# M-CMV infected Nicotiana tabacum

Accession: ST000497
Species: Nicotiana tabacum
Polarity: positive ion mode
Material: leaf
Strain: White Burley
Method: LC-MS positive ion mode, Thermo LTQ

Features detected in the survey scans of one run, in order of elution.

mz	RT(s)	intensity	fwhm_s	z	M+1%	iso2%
289.1	138	1.7e4	3	-	-	-
103.0	138	1.3e4	22	-	-	-
338.2	139	4.4e4	2	1	31	-
356.2	139	2.5e4	2	1	27	27
267.2	139	2.3e4	2	-	-	-
261.3	139	1.9e4	2	-	-	-
236.0	139	2.3e4	6	-	-	-
351.6	139	1.9e4	4	-	-	-
270.2	139	1.3e4	5	-	-	-
382.5	139	2.8e4	3	-	-	-
421.4	139	2.3e4	3	-	-	-
433.3	139	2.1e4	2	1	25	-
383.3	139	1.5e4	3	-	-	-
384.1	139	1.3e4	4	-	-	-
274.2	140	1.4e4	4	-	-	-
247.2	140	1.4e4	5	-	-	-
296.1	140	7.1e4	3	-	-	-
526.6	140	1.6e4	5	-	-	-
550.4	140	1.4e4	2	-	-	-
294.7	141	6.7e4	2	-	-	-
312.2	141	3.2e4	3	1	32	-
238.1	141	1.9e4	5	-	-	-
243.2	141	1.8e4	4	-	-	-
252.2	141	1.8e4	4	-	-	-
189.1	141	1.6e4	7	-	-	-
726.7	141	1.4e4	2	-	-	-
392.3	141	6.6e4	2	1	24	9
342.2	141	6.4e4	2	1	23	-
180.1	141	5.8e4	32	-	-	-
347.3	141	2.5e4	2	-	-	-
92.1	141	2.4e4	33	-	-	-
352.1	141	2.3e4	2	-	-	-
354.2	141	2.1e4	3	1	27	-
474.2	141	1.5e4	2	1	32	-
359.2	141	1.3e4	4	-	-	-
129.1	142	1.7e4	21	-	-	-
310.2	142	1.5e4	4	-	-	-
349.4	142	1.5e4	3	-	-	-
390.4	142	1.4e4	6	-	-	-
599.6	142	5.8e4	2	1	30	7
226.1	142	1.6e4	11	-	-	-
408.1	142	1.5e4	3	-	-	-
332.3	142	1.3e4	3	-	-	-
240.1	142	1.3e4	2	-	-	-
323.2	143	5.6e4	2	-	-	-
263.2	143	2.8e4	3	-	-	-
288.2	143	2.5e4	2	-	-	-
222.1	143	2.0e4	6	-	-	-
224.1	143	1.9e4	32	-	-	-
82.3	143	1.9e4	4	-	-	-
133.0	143	1.9e4	22	-	-	-
289.3	143	1.4e4	3	-	-	-
281.2	143	3.9e4	2	-	-	-
138.0	143	3.8e4	3	-	-	-
322.0	143	2.3e4	3	-	-	-
284.1	143	1.6e4	2	-	-	-
264.1	144	1.8e4	4	-	-	-
322.4	144	1.3e4	3	-	-	-
403.2	144	4.0e4	2	1	24	-
253.2	144	3.3e4	2	-	-	-
461.1	144	2.6e4	3	1	27	21
144.1	144	1.9e4	22	-	-	-
294.1	144	1.4e4	3	-	-	-
282.2	144	1.4e4	6	-	-	-
508.9	144	1.4e4	3	-	-	-
502.2	145	5.3e4	3	1	27	11
353.2	145	2.3e4	4	-	-	-
229.1	145	1.9e4	4	-	-	-
340.2	145	2.7e4	2	1	30	-
303.5	145	2.4e4	4	-	-	-
446.2	145	1.6e4	6	-	-	-
84.0	146	7.2e4	23	-	-	-
216.1	146	3.7e4	6	-	-	-
260.2	146	2.7e4	3	-	-	-
221.1	146	1.3e4	4	-	-	-
174.1	146	6.5e4	2	-	-	-
94.1	146	3.0e4	40	-	-	-
286.3	146	2.3e4	3	-	-	-
101.0	146	2.0e4	23	-	-	-
529.8	146	1.3e4	1	-	-	-
442.0	146	4.8e4	3	1	16	-
268.1	146	1.9e4	6	-	-	-
374.1	147	4.0e4	3	1	37	-
373.6	147	2.1e4	4	-	-	-
379.3	147	1.5e4	3	-	-	-
189.0	147	4.4e4	2	-	-	-
172.1	147	2.4e4	5	-	-	-
442.6	147	2.0e4	4	-	-	-
85.1	148	3.5e4	21	-	-	-
265.4	148	2.6e4	3	-	-	-
297.1	148	1.6e4	5	-	-	-
371.8	148	1.3e4	4	-	-	-
278.5	149	6.3e4	4	-	-	-
583.5	149	2.3e4	5	-	-	-
584.3	149	2.1e4	5	1	28	18
323.0	149	2.1e4	3	-	-	-
376.3	149	1.7e4	3	-	-	-
389.5	150	4.4e4	4	1	24	-
292.5	150	4.1e4	4	-	-	-
564.5	150	2.2e4	2	1	21	-
